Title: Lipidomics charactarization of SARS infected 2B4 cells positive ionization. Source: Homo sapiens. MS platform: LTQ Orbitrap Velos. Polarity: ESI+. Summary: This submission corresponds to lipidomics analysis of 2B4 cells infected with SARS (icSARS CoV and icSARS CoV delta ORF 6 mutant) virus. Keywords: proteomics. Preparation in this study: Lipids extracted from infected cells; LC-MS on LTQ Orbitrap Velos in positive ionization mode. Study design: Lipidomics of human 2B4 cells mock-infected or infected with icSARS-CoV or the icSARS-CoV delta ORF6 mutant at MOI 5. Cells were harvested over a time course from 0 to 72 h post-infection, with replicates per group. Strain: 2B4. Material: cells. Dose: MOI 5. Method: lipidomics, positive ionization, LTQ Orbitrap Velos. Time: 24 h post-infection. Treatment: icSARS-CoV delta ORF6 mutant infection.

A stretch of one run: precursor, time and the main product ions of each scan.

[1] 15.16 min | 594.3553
  peak_mz Abundance
 577.3233       999
 576.5247       691

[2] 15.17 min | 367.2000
  peak_mz Abundance
 367.1975       999
 331.2214       868
 297.1203       790
 261.1439       312
 269.1256        67
 339.2032        57
 315.1309        54
 303.2271        51
 233.1490        34
 279.1540        24
 175.0737        10
 285.1200         9

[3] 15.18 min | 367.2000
  peak_mz Abundance
 331.1944       999
 297.0674       762
 349.2252       144
 348.2559        66
 339.1654        44
 311.1322        30
 350.2131        22
 261.0888        13
 307.1564        12
 175.0442        12
 332.2389        11
 237.0690        11

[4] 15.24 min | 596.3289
  peak_mz Abundance
 184.0718       999
 124.9988        42
 509.2681        12

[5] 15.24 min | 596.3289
  peak_mz Abundance
 184.0344       999
 579.3398        26
 578.4409        12
 561.2354        11

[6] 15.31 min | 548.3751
  peak_mz Abundance
 531.3666       999
 513.3707       252
 505.2650       176
 530.5998        53
 532.0639        38
 313.2520        18
 273.1448        16
 407.3300        12
 425.2945        11

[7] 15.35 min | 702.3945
  peak_mz Abundance
 685.4429       999
 535.3239       812
 364.2556       341
 475.2571       306
 643.3313       227
 667.4124       198
 684.6669       133
 493.2696       127
 327.1493       125
 339.2382        92
 191.0568        78
 457.3074        50
 625.3477        39
 569.2787        38
 573.3546        34
 251.1920        31
 549.3320        28
 507.3543        25

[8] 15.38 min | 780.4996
  peak_mz Abundance
 763.4981       999
 291.1835       214
 235.0582       164
 720.5181       118
 335.2059       112
 279.0993        69
 637.3163        49
 247.1700        48
 323.1113        41
 764.1825        39
 191.0079        37
 317.2266        36
 367.1757        35
 299.1620        29
 305.2512        26
 719.5261        25
 255.1843        22
 411.1912        21

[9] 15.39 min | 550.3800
  peak_mz Abundance
 533.3576       999
 515.3539       269
 532.3854        69
 507.2275        67
 541.5926        51
 514.3024        16

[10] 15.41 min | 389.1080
  peak_mz Abundance
 353.2002       999
 351.2024       853
 352.2073       382
 315.2250       173
 136.1780       132
  97.8808       129
 121.1003       125
 182.9500       111
 298.2964       110
 235.1658       108
 202.8710       100

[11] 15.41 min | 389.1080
  peak_mz Abundance
 371.2187       999
 333.1394       519
 353.2151       382
 297.0783       255
 351.2087       214
 372.1949       186
 315.1202       183
 361.2317       161
 343.2669       146
 370.2799       144
 352.2324       143
 296.3463       119
 342.2108       107
 254.2478        97
 319.2153        83
 345.1902        81
 332.2212        81
 317.1854        80

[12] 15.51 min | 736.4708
  peak_mz Abundance
 719.5007       999
 291.2002       193
 676.5045       146
 235.0491       130
 335.2140       102
 279.0872        60
 593.3313        57
 247.1672        40
 720.2130        36
 323.1262        35
 191.0404        31
 675.4928        24
 299.1416        24
 305.1976        24
 718.6011        24
 317.2227        24
 367.1542        23
 255.1017        23

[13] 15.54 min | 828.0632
  peak_mz Abundance
 454.0064       999
 810.9904       666
 339.9750       401
 628.5777        43
 710.2131        16
 629.4722        14
 452.7228        12
 746.3344        12
 630.3486        10
 809.3724        10
 646.1064        10

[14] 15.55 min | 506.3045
  peak_mz Abundance
 489.3421       999
 488.4445       143
 265.1334        68
 407.1447        37
 487.3673        21
 325.1327        20
 471.3654        19
 408.2668        17
 433.2523        16
 470.3557        15
 469.3581        14
 365.3218        13
 450.2374        13
 363.2398        11
 296.2796        10

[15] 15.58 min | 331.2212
  peak_mz Abundance
 261.0989       999
 303.2075       118
 331.2217       107
 313.2078        94
 261.7135        72
 269.2447        45
 270.2008        34
 312.2636        26
 271.1674        25
 247.1253        24
 225.2009        23
 275.1221        23
 211.1145        17
 188.1089        15
 295.1591        14
 285.2156        12
 268.2646        11
 233.2222        11

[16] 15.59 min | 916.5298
  peak_mz Abundance
 899.5598       999
 291.2286       442
 283.0762       428
 335.2512       246
 327.1055       162
 773.4127       107
 247.1794        94
 239.0223        77
 371.1921        73
 317.2436        61
 299.1789        60
 503.2405        58
 289.2205        52
 235.0922        52
 195.0339        51
 255.1227        50
 343.2040        49
 459.2144        48

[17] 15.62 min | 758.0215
  peak_mz Abundance
 340.0016       999
 184.0716       399
 269.0552        46
 687.0439        45
 439.3989        43
 156.9656        42
 684.2594        42
 730.5991        42
 124.0968        41
 154.8245        41
 624.6896        38
 227.2313        37

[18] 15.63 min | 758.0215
  peak_mz Abundance
 741.2202       999
 339.9662       955
 184.0064       350
 739.5045        74
 603.6096        38
 722.6926        34
 698.6456        24
 723.4368        24
 503.0836        24
 340.8355        21
 742.1183        19
 728.6284        17
 730.6917        16
 721.5143        14
 497.5055        13
 735.8190        13
 646.1206        12
 591.2170        11

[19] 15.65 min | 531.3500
  peak_mz Abundance
 513.3602       999
 405.2354       580
 404.2312       416
 336.2426       256
 337.2249       254
 292.1726       139
 403.2130       136
 514.2996       131
 335.2465       131
 390.2596       127
 291.1718       127
 487.3395       120
 273.1282       106
 293.1896       100
 133.0059        96
 177.0544        88
 443.3555        82
 488.3803        56

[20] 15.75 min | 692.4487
  peak_mz Abundance
 675.4533       999
 291.2012       161
 235.0997       117
 335.2319        96
 632.4910        67
 549.3052        67
 279.1105        59
 676.0714        46
 247.1650        33
 323.1443        29
 191.0627        29
 305.2195        27
 317.2230        21
 631.4641        21
 255.1348        21
 299.1562        20
 587.4308        20
 367.1514        19

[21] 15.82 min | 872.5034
  peak_mz Abundance
 855.3817       999
 291.1911       187
 283.0550       176
 335.2283        96
 327.0552        57
 729.3813        57
 247.1656        44
 854.7029        44
 546.2740        43
 194.9921        38
 238.9946        37
 317.2244        29
 235.0634        27
 299.1473        26
 856.1917        22
 415.1514        22
 371.1026        22
 255.1028        19

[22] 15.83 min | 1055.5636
  peak_mz Abundance
 554.2708       999
 502.2900       684
 413.2499       506
 361.2555       240
 269.2371        16
1038.6593        16
1037.5995        15
1020.6108        12
 555.6420        11
 484.2960        10

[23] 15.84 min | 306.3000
  peak_mz Abundance
 306.3043       999
 213.2392       329
  91.0537       222
 212.2357       144
  92.0570       138
 214.2427        89
  93.0602        14

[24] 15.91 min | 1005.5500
  peak_mz Abundance
 778.5012       999
 820.4674       770
 988.5507       440
 493.2411       297
 494.2692       287
 777.4229       268
 536.3251       196
 535.3003       181
 819.4983       121
 987.7669        93
 251.0961        82
 503.3944        76
 780.5572        57
 970.5725        29
 779.3545        28
 361.3789        24
 504.4054        23
 986.8268        23

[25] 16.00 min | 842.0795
  peak_mz Abundance
 468.0240       999
 825.0367       433
 339.9726       280
 486.0355        36
 440.0150        18
 656.5933        16
 422.0686        14
 731.4280        13

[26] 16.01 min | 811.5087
  peak_mz Abundance
 660.4909       999
 720.5026       610
 484.3575       551
 528.4016       469
 572.4172       465
 296.1614       380
 794.5428       357
 793.5320       314
 440.3270       288
 340.2032       278
 515.3323       270
 471.3199       262
 677.4333       259
 704.5244       227
 676.4964       203
 384.2329       192
 428.2659       191
 616.4670       190

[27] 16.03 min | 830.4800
  peak_mz Abundance
 813.5057       999
 812.5005       792
 291.1968       647
 285.0690       439
 335.2551       365
 283.0670       272
 292.2153       222
 687.3634       164
 247.1669       156
 284.0574       133
 329.0914       126
 336.3189       125
 299.1664       101
 317.2151        98
 686.3764        96
 235.1186        95
 327.0946        87
 195.0685        81

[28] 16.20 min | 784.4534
  peak_mz Abundance
 767.4487       999
 291.2126       717
 283.0494       669
 335.2248       390
 641.3050       273
 327.0716       224
 247.1710       176
 238.9965       125
 194.9970        98
 317.2370        92
 371.0953        92
 235.0754        80
 279.1167        78
 415.1355        73
 255.1341        72
 299.1536        69
 459.1670        57
 273.2087        56

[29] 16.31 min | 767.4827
  peak_mz Abundance
 616.4587       999
 676.4868       598
 528.4030       587
 750.5164       557
 440.3248       527
 296.1507       483
 484.3689       473
 471.2924       398
 340.1857       348
 515.2918       280
 633.4709       273
 384.2408       264
 427.2584       251
 660.4908       250
 619.3718       220
 572.4178       197
 472.2876       196
 632.4528       191

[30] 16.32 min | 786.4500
  peak_mz Abundance
 769.4608       999
 291.1897       578
 285.0391       462
 768.6180       340
 184.0116       340
 335.2021       241
 643.4028       210
 329.0704       174
 247.1358       144
 283.0747       128
 292.1673       114
 240.9796        86
 197.0543        83
 284.0410        77
 235.0900        72
 417.1838        72
 317.2186        67
 279.1156        67
